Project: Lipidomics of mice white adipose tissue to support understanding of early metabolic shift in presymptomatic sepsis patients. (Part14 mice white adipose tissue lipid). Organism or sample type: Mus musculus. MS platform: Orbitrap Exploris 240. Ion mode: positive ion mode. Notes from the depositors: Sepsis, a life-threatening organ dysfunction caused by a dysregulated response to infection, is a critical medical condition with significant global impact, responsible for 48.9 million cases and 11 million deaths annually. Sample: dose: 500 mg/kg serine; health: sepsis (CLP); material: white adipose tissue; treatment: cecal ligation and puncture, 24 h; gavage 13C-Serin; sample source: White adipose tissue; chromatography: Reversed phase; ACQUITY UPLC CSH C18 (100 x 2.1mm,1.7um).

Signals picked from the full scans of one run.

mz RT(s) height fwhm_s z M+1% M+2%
785.535 532 6.7e5 14 1 41 -
594.509 533 1.2e6 9 1 37 -
664.552 533 1.2e6 20 1 48 -
599.465 533 6.9e5 7 1 50 -
696.494 534 1.5e6 10 1 43 -
766.538 535 2.6e6 11 1 51 -
1348.017 535 6.6e5 7 1 80 39
607.577 535 1.4e6 9 1 44 10
620.525 535 6.7e5 9 1 44 -
534.488 536 2.4e6 9 1 39 -
592.494 537 2.6e6 10 1 39 -
552.463 537 9.3e5 23 - - -
597.449 537 6.7e5 9 1 48 -
673.423 538 7.9e5 10 1 52 19
906.607 538 7.4e5 9 1 59 20
657.449 539 8.3e5 10 - - -
652.494 539 4.0e6 9 1 42 11
637.481 539 1.4e6 8 1 38 -
742.538 540 5.1e6 13 1 49 16
1398.032 540 1.4e6 7 1 90 42
704.523 540 1.2e6 11 1 43 -
558.473 540 1.0e6 9 1 42 -
1104.170 540 9.8e5 10 1 107 -
653.453 540 7.3e5 5 1 32 -
632.525 540 4.0e6 8 1 41 12
730.574 542 1.9e6 12 - - -
886.632 542 1.0e6 8 1 54 21
778.594 542 8.2e5 8 - - -
704.586 542 7.9e5 6 1 50 -
797.618 542 1.1e6 10 - - -
1106.170 542 9.9e5 12 - - -
676.552 542 9.4e5 9 - - -
669.449 543 8.0e5 8 1 52 -
578.478 543 7.3e5 9 1 40 -
439.415 543 6.7e5 8 1 38 -
746.509 544 4.0e6 10 1 45 -
820.623 544 6.8e5 7 1 46 -
706.573 544 1.8e6 13 1 48 -
580.530 544 1.4e6 8 1 44 15
762.477 544 1.3e6 10 1 48 15
554.478 544 1.2e6 21 1 42 -
832.583 544 1.2e6 10 1 53 -
602.512 544 8.4e5 10 1 43 -
653.473 544 7.2e5 7 1 52 -
1046.203 544 6.6e5 10 - - -
652.550 545 1.3e6 10 1 36 -
562.519 545 1.3e6 9 1 49 16
798.599 546 1.5e6 18 - - -
463.415 546 9.0e5 10 1 40 -
465.430 547 4.4e6 10 - - -
600.497 547 9.3e5 8 1 46 -
580.494 547 7.5e5 9 1 39 -
704.557 548 2.3e6 10 1 45 -
856.583 548 1.3e6 10 1 65 23
780.591 548 1.0e6 12 1 52 -
640.494 548 8.8e5 15 - - -
588.499 548 1.7e6 9 - - -
799.603 548 7.5e5 16 - - -
466.434 549 1.4e6 10 - - -
487.412 549 9.1e5 8 1 37 -
622.504 550 4.5e6 10 1 40 -
501.428 550 3.5e6 8 - - -
510.488 550 2.2e6 8 1 31 -
650.533 550 1.2e6 15 1 49 -
627.460 550 1.2e6 10 1 40 12
554.541 550 8.4e5 8 - - -
517.402 550 1.7e6 8 - - -
589.502 550 7.8e5 9 - - -
643.434 550 7.6e5 9 1 47 -
496.472 551 4.4e6 9 1 37 9
678.566 551 8.6e5 12 - - -
762.543 552 2.2e6 13 - - -
754.537 552 2.0e6 10 1 52 -
792.553 552 2.0e6 10 1 44 16
502.431 552 1.3e6 8 - - -
620.525 552 7.4e5 10 1 30 -
742.574 552 3.8e6 11 1 46 -
592.494 552 2.9e6 10 1 39 -
522.488 552 1.4e6 7 1 46 -
738.582 552 9.4e5 9 1 15 -
861.619 553 7.5e5 10 - - -
768.553 554 1.5e6 12 1 60 -
467.446 554 1.5e6 18 - - -
449.435 554 3.4e6 12 1 35 -
772.525 554 2.1e6 11 1 45 -
763.546 554 1.1e6 13 - - -
1468.134 554 7.4e5 7 1 98 -
489.428 555 1.5e6 12 - - -
860.615 555 1.3e6 10 - - -
782.607 555 1.0e6 9 - - -
753.558 555 1.0e6 13 - - -
702.568 555 6.7e5 10 - - -
666.566 555 1.9e6 39 - - -
597.449 555 9.4e5 10 1 51 -
512.504 555 7.1e5 14 - - -
610.504 556 5.8e6 15 1 41 10
631.434 556 1.3e6 13 1 36 -
546.488 556 1.0e6 9 1 33 -
818.523 556 7.0e5 10 1 52 -
615.459 557 1.9e6 12 - - -
